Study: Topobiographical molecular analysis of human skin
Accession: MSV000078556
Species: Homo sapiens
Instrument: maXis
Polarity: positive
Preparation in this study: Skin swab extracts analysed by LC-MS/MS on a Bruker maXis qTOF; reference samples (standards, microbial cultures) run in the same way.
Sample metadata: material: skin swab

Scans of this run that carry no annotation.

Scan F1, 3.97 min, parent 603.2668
# Strong, > 20 %
261.111	365.136
# Medium, 5–20 %
117.090	131.085	168.096	209.134	224.129	262.113	271.096	345.293	348.218	351.215	363.178	366.140	367.183	427.151	497.303	594.112

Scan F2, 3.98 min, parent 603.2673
# Strong, > 20 %
261.112	365.136	367.135
# Medium, 5–20 %
181.052	241.150	253.059	262.098	289.112	303.135	304.160	305.170	309.188	366.136	368.132	388.188	408.246	517.336	594.626

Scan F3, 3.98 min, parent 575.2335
# Strong, > 20 %
261.111	337.105
# Medium, 5–20 %
120.062	133.085	159.058	172.118	188.102	197.012	209.025	215.081	338.107	361.241	389.223	403.008	489.249	521.308	557.370	573.226

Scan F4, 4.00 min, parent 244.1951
# Strong, > 20 %
180.175	198.184	208.171	226.181	227.181
# Medium, 5–20 %
109.062	109.101	129.092	131.083	148.076	149.138	163.150	173.131	185.066	185.112	190.153	209.156	238.094

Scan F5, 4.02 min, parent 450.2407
# Strong, > 20 %
433.208	434.210
# Medium, 5–20 %
155.071	412.248	435.210	447.293	448.290	450.239
# Weak, ≤ 5 %
111.042	127.074	156.073	173.083	189.056	193.106	197.007	207.121	389.180	431.191

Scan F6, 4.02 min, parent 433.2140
# Strong, > 20 %
155.070	433.208
# Medium, 5–20 %
111.044	113.060	213.109	245.135	389.182	390.187	413.218
# Weak, ≤ 5 %
101.065	105.036	127.076	156.078	173.080	217.112	227.127	243.127	414.229

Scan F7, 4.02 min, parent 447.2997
# Strong, > 20 %
433.207	447.293
# Medium, 5–20 %
111.043	113.060	155.068	201.074	240.135	275.151	389.184	409.070	431.185	434.209
# Weak, ≤ 5 %
259.162	275.118	307.167	311.229	337.678	383.222

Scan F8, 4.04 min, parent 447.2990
# Strong, > 20 %
433.206
# Medium, 5–20 %
99.043	111.044	113.059	125.096	133.089	138.024	155.072	173.082	216.123	261.105	333.238	434.205
# Weak, ≤ 5 %
95.055	133.105	245.170	330.110	344.038

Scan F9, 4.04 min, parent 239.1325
# Strong, > 20 %
105.033	163.076
# Medium, 5–20 %
117.091	164.080	239.129
# Weak, ≤ 5 %
106.037	118.094	123.045

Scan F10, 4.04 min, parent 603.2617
# Strong, > 20 %
261.109	365.138	366.139
# Medium, 5–20 %
123.083	175.149	197.079	229.079	245.133	247.143	263.113	314.101	350.194	362.194	363.008	367.161	406.833	461.329	532.316

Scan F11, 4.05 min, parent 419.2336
# Strong, > 20 %
213.111	227.128	231.124	245.141	261.109	383.209	401.216	402.218
# Medium, 5–20 %
125.096	161.133	175.095	214.111	228.131	246.143	307.141	321.173	403.212	419.238

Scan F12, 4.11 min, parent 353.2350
# Strong, > 20 %
119.062	121.104	141.035	152.102	155.111	161.052	163.075	189.810	191.100	221.183	251.187	253.141	269.100	301.065	324.095	351.084	351.179	351.220

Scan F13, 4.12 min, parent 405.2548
# Strong, > 20 %
217.143	245.139	387.237	388.240
# Medium, 5–20 %
107.088	121.047	125.099	153.089	171.100	189.112	227.128	228.132	246.146	281.713	295.200	369.222	371.234	405.250

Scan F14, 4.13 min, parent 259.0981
# Strong, > 20 %
109.103	143.997	164.079	168.084	184.128	186.179	195.100	199.998	215.210	233.132

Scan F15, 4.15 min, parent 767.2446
# Strong, > 20 %
395.110	396.115
# Medium, 5–20 %
110.040	191.083	221.121	235.134	241.147	261.151	263.078	287.128	339.184	365.062	366.066	397.112	413.118	487.948	560.585	725.432

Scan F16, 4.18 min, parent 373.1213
# Strong, > 20 %
117.070	153.018	163.076	175.078	181.014	200.027	209.117	223.038	230.052	287.090	299.052	300.062	315.086	319.192	327.047	328.044	336.160	343.081

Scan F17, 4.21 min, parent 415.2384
# Strong, > 20 %
107.069	115.057	125.096	143.106	144.075	152.039	171.104	189.116	195.058	210.113	227.124	245.105	245.134	249.153	371.106	384.086	397.224	413.194

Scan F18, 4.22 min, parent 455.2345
# Strong, > 20 %
109.066	189.090	221.133	267.119	268.126	288.072	290.073	319.093	339.170	341.212	355.209	357.232	383.117	383.165	398.229	405.267	413.278	453.233

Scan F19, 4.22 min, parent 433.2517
# Strong, > 20 %
227.128	245.138	397.222	415.231
# Medium, 5–20 %
125.098	171.101	189.113	228.130	234.223	246.140	247.141	416.234	417.236	433.251
# Weak, ≤ 5 %
167.072	248.128	248.159	415.457

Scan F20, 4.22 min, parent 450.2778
# Strong, > 20 %
227.128	245.139	397.224	415.233	416.235
# Medium, 5–20 %
107.083	125.097	171.101	193.122	228.156	245.205	246.143	274.133	389.137	398.224	415.290	417.233	424.120

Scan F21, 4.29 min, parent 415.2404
# Strong, > 20 %
125.096	171.105	189.110	227.128	397.222
# Medium, 5–20 %
109.097	122.035	153.089	176.037	181.047	191.113	197.032	257.139	260.036	269.022	295.142	305.080	398.227

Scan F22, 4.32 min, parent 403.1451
# Strong, > 20 %
403.139
# Medium, 5–20 %
121.031	125.098	165.056	190.067	237.100	239.067	276.087	278.126	287.053	301.069	327.051	327.091	343.044	344.081	357.056	373.092	401.189

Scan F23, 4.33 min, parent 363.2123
# Strong, > 20 %
117.068	128.073	134.995	157.063	157.125	163.077	164.078	165.076	169.132	173.129	226.097	226.238	227.220	230.136	271.168	309.170	327.151	345.253

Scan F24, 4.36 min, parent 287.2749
# Strong, > 20 %
226.217
# Medium, 5–20 %
163.054	227.219	240.231	258.129	266.086	270.242
# Weak, ≤ 5 %
143.103	145.130	199.066	199.173	241.196	260.113	265.090	269.263	271.249	278.120

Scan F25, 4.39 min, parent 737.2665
# Strong, > 20 %
365.106	365.136	366.132	395.109	397.110
# Medium, 5–20 %
91.052	111.081	128.075	149.096	157.103	287.182	316.164	335.056	363.208	365.067	367.215	395.006	396.111

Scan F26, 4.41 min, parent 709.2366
# Strong, > 20 %
365.099	365.135	366.104
# Medium, 5–20 %
156.103	167.087	171.118	273.140	281.183	335.053	335.220	336.057	337.107	366.174	367.107	368.107	368.140	395.112	620.420

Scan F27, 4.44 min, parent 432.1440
# Strong, > 20 %
215.072	258.052	287.055	288.062	313.072	325.034	329.064	339.056	340.059	341.065	343.043	357.062	386.064	401.088
# Medium, 5–20 %
272.068	286.043	330.072	358.068

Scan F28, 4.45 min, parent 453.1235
# Strong, > 20 %
115.055	124.082	147.042	151.074	185.098	193.050	205.088	243.145	332.209	363.114	365.022	369.678	391.147	417.224	419.192	423.074	438.094	451.210

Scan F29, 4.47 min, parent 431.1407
# Strong, > 20 %
105.071	272.071	286.047	287.053	288.061	298.050	301.081	311.054	312.059	329.063	339.047	341.064	343.040	358.059	371.032	386.063	395.279	401.087

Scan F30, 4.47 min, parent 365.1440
# Strong, > 20 %
149.036	156.104	185.095	215.186	226.220	250.004	320.141	329.201	363.221

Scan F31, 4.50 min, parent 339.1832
# Strong, > 20 %
290.127	337.104
# Medium, 5–20 %
95.086	97.030	128.060	147.117	162.912	163.074	165.166	203.948	240.092	245.114	280.173	287.175	307.160	332.219	334.041	337.201

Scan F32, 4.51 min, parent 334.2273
# Strong, > 20 %
101.056	105.033	111.042	131.067	135.120	149.058	153.124	171.142	191.174	224.167	232.207	237.116	242.098	251.201	266.049	281.172	292.686	299.186

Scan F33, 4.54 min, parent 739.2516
# Strong, > 20 %
337.105	338.108	425.121	426.123
# Medium, 5–20 %
149.060	192.104	282.147	289.099	333.202	334.235	335.174	337.195	338.197	339.110	343.289	365.718	427.128	668.197

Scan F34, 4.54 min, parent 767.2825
# Strong, > 20 %
365.135	365.276	366.136	366.281	425.122
# Medium, 5–20 %
177.110	240.233	270.150	343.288	357.183	363.217	365.198	367.083	367.144	426.119	460.033	652.234	677.972

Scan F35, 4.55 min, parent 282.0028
# Strong, > 20 %
240.231	241.051
# Medium, 5–20 %
100.076	143.049	146.106	149.060	164.926	171.027	176.026	191.127	196.093	200.126	208.115	221.159	224.028	232.050	252.058	265.175

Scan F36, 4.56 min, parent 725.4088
# Strong, > 20 %
323.267
# Medium, 5–20 %
148.048	240.235	262.212	263.222	308.243	324.267	343.299	365.279	366.277	381.241	425.115	584.383
# Weak, ≤ 5 %
188.107	212.135	275.154	434.766	711.369

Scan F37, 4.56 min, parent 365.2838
# Strong, > 20 %
126.053	240.232	241.233	262.217	307.271	349.257	362.274	362.720	362.768	363.278
# Medium, 5–20 %
95.082	154.058	167.090	215.160	297.200	307.142	321.213	350.257

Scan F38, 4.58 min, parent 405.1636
# Strong, > 20 %
241.071	403.138
# Medium, 5–20 %
211.023
# Weak, ≤ 5 %
177.053	226.050	242.070	254.062	255.065	256.068	283.055	287.058	296.061	297.032	297.071	329.064	330.067	357.060	370.110

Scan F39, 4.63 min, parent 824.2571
# Strong, > 20 %
425.121
# Medium, 5–20 %
395.075	410.098	426.124

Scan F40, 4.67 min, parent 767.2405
# Strong, > 20 %
365.099	395.075	425.122
# Medium, 5–20 %
210.118	257.143	284.188	288.151	309.177	335.051	343.224	366.104	383.105	423.219	426.125	429.216	608.528	703.680	759.472

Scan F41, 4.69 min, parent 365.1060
# Strong, > 20 %
121.064	136.115	144.087	151.069	163.059	169.124	200.094	237.128	271.093	275.174	276.102	313.108	314.997	350.076	352.113

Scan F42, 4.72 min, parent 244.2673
# Strong, > 20 %
244.264
# Medium, 5–20 %
162.045
# Weak, ≤ 5 %
109.099	115.055	139.021	153.070	189.112	197.082	215.061	225.180	226.255

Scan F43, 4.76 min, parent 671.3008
# Strong, > 20 %
107.075	109.101	135.083	171.136	216.948	226.190	228.120	259.069	259.165	305.159	313.200	316.180	316.297	360.195	460.702	483.173	514.077	608.871

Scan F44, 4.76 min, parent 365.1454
# Strong, > 20 %
121.029	149.019	149.131	175.120	202.047	210.153	243.100	279.156	280.959	291.093	309.100	313.196	345.286	358.183	363.140	363.177	363.215

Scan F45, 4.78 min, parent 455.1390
# Strong, > 20 %
425.085	426.087	438.088	440.109	453.117
# Medium, 5–20 %
128.961	161.089	219.103	235.084	269.182	313.196	369.052	395.049	434.152	441.110	442.111	453.237	453.293

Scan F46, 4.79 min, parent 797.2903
# Strong, > 20 %
365.136	366.133	455.134
# Medium, 5–20 %
123.045	133.080	175.112	211.148	364.172	365.094	367.147	367.198	425.087	426.092	440.114	441.261	456.136	667.714	790.414

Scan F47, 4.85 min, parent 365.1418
# Strong, > 20 %
365.137
# Medium, 5–20 %
171.140
# Weak, ≤ 5 %
95.049	123.080	158.962	167.077	171.100	186.138	195.108	213.115	223.127	227.130	227.215	283.183	318.202	348.044	362.227	363.213

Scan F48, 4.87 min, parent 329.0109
# Strong, > 20 %
98.985	149.060	174.992
# Medium, 5–20 %
137.098	143.108	176.987	191.185	192.079	247.201	251.003	253.000	253.179	259.097	267.179	286.283	293.216	305.177	327.188

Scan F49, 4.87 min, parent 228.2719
# Strong, > 20 %
228.269
# Medium, 5–20 %
79.061	109.100	115.967	128.950	135.108	145.925	152.051	161.969	186.966	208.112	215.102	219.118	226.253

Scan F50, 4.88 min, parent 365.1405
# Strong, > 20 %
365.137
# Medium, 5–20 %
110.071	138.040	156.070	159.110	166.979	167.023	212.126	243.099	263.165	277.226	286.202	357.228	363.222
# Weak, ≤ 5 %
347.261

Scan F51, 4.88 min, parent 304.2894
# Strong, > 20 %
256.263	304.285
# Medium, 5–20 %
111.076	113.062	122.081	179.141	243.182	245.071	257.146	268.266	301.094

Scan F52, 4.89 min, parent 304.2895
# Strong, > 20 %
109.101	121.064	127.107	135.078	147.067	153.092	155.108	195.144	233.153	234.101	235.088	249.212	251.919	256.262	268.271	284.097	286.284	302.301

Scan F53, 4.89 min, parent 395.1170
# Strong, > 20 %
99.044	110.067	121.051	165.166	179.110	201.932	215.067	227.139	277.206	289.224	300.141	311.215	315.159	362.111	365.063	377.240	379.246	380.084

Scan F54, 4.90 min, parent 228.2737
# Strong, > 20 %
97.101	117.984	120.996	121.104	144.044	145.928	149.058	182.954	186.954	191.144	210.168

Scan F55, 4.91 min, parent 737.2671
# Strong, > 20 %
365.062	365.135	366.135	395.110
# Medium, 5–20 %
130.065	177.091	193.056	278.140	289.173	309.195	323.050	366.068	396.116	396.834	397.115	476.093	552.139	735.409

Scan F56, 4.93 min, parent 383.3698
# Strong, > 20 %
109.062	123.114	145.099	155.105	177.165	197.118	203.026	229.142	231.934	251.187	256.181	271.110	274.199	328.271	337.246	338.298	341.173	381.264

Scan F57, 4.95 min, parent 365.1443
# Strong, > 20 %
121.027	139.110	149.094	149.138	163.113	165.081	172.105	172.147	191.105	203.148	208.093	227.178	243.136	257.069	303.201	348.251	351.155	363.207

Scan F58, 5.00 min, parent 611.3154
# Strong, > 20 %
124.077	125.098	128.062	149.060	163.072	193.047	232.130	237.055	250.164	251.146	261.143	317.139	341.844	365.141	453.171	465.743	592.025	609.317

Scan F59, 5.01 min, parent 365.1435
# Strong, > 20 %
143.087	166.117	171.079	177.973	181.127	188.091	202.958	243.097	258.218	291.185	319.021	341.255	344.061	347.132	348.256	349.246	363.218

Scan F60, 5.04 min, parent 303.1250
# Strong, > 20 %
97.065	113.061	123.118	141.129	207.186	213.123	221.189	240.229	257.225	261.089	273.044	295.707	301.145	301.172	301.268

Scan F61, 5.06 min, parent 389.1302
# Strong, > 20 %
96.092	149.025	195.122	231.070	232.080	287.138	288.061	295.062	298.042	314.263	315.043	331.080	331.126	332.137	344.983	345.183	387.215	387.247

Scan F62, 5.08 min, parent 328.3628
# Strong, > 20 %
111.053	144.962	170.071	170.187	174.991	199.113	214.041	229.193	247.089	254.245	258.196	275.208	277.205	282.898	285.281	293.215	304.118	312.255

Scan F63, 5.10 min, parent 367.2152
# Strong, > 20 %
365.134
# Medium, 5–20 %
106.074	113.101	121.066	125.094	148.066	179.145	199.032	265.142	303.283	352.218	365.189
# Weak, ≤ 5 %
147.058	278.190	310.150	365.238

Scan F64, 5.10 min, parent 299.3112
# Strong, > 20 %
239.158	268.263	269.264	282.282
# Medium, 5–20 %
99.034	109.101	145.118	155.046	177.160	197.026	215.198	234.189	257.247	265.180	268.197	271.168	279.242	285.103

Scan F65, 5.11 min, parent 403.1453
# Strong, > 20 %
135.045	175.075	183.026	259.063	287.050	297.047	299.052	301.071	312.062	315.050	316.050	330.073	339.048	357.060	358.064	373.093	388.117	401.373

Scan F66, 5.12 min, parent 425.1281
# Strong, > 20 %
387.121	395.078	410.097	422.340	423.346
# Medium, 5–20 %
111.045	135.011	155.103	161.037	191.094	287.168	359.211	361.052	369.285	387.162	390.939	391.281	423.246

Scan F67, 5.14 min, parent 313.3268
# Strong, > 20 %
149.058	268.262	277.220	279.230
# Medium, 5–20 %
91.056	105.032	135.083	135.115	170.126	214.140	215.128	217.191	227.151	267.205	269.266	271.054	278.217	293.118

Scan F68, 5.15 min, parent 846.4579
# Strong, > 20 %
119.086	415.211	416.215	432.237	437.193
# Medium, 5–20 %
107.086	135.080	281.137	417.218	433.239
# Weak, ≤ 5 %
120.091	136.084	282.140	295.118	434.187	434.245	434.685	438.195

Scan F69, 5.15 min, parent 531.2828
# Strong, > 20 %
119.085	133.065
# Medium, 5–20 %
120.089	121.092	235.147	243.105	247.141	263.129	307.120	397.202	411.182
# Weak, ≤ 5 %
117.069	144.075	174.103	237.159	308.120	367.667	529.342

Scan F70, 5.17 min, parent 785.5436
# Strong, > 20 %
268.263	371.327	372.330
# Medium, 5–20 %
269.266
# Weak, ≤ 5 %
373.331	437.192

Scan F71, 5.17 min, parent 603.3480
# Strong, > 20 %
227.127	397.222	415.232	416.238	567.315	585.326
# Medium, 5–20 %
109.104	125.096	154.097	171.101	189.111	228.131	299.146	379.209	549.307	568.321	586.329	587.342

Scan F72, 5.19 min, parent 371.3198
# Strong, > 20 %
268.264
# Medium, 5–20 %
269.267
# Weak, ≤ 5 %
270.266

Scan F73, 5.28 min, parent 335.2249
# Strong, > 20 %
109.099	123.082	150.063	207.118	220.117	253.246	314.055	333.201

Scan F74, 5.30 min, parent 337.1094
# Strong, > 20 %
335.219	337.104
# Medium, 5–20 %
137.056	151.094	191.174	229.046	253.107	273.219	279.192	307.041	335.183
